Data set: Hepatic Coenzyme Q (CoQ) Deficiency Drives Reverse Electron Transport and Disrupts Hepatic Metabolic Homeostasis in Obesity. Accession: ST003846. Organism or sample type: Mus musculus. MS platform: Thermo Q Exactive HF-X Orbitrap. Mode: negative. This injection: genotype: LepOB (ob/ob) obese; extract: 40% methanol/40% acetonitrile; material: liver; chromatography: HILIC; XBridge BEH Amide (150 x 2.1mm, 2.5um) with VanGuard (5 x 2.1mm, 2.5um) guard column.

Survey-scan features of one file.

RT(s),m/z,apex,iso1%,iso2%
111,159.103,3.0e4,-,-
111,391.286,2.2e4,-,-
111,133.992,1.6e4,-,-
111,830.594,1.5e4,-,-
111,716.526,1.5e4,-,-
111,216.946,1.2e4,-,-
111,898.582,1.2e4,-,-
113,361.202,1.3e5,-,-
113,335.223,5.0e4,-,-
113,248.079,4.2e4,-,-
113,163.908,1.3e4,-,-
114,269.746,1.2e5,-,-
114,265.750,9.0e4,-,-
114,227.794,6.2e4,-,-
114,242.176,5.5e4,-,-
114,271.744,4.4e4,-,-
114,314.729,2.0e4,-,-
114,333.207,1.5e4,-,-
115,230.766,1.1e5,-,-
115,524.299,7.6e4,-,-
115,400.099,4.1e4,-,-
115,139.916,3.2e4,-,-
115,399.105,2.6e4,-,-
115,116.899,1.9e4,-,-
117,114.921,1.4e5,-,-
117,159.887,1.4e5,-,-
117,160.908,9.5e4,-,-
117,137.918,8.5e4,-,-
117,171.103,8.2e4,-,-
117,105.955,7.8e4,-,-
117,204.067,6.3e4,-,-
117,114.902,5.8e4,-,-
117,276.714,5.6e4,-,-
117,98.907,4.9e4,-,-
117,116.918,4.5e4,-,-
117,116.900,3.1e4,-,-
117,280.709,2.6e4,-,-
117,514.499,2.2e4,-,-
117,175.098,1.8e4,-,-
117,216.916,1.7e4,-,-
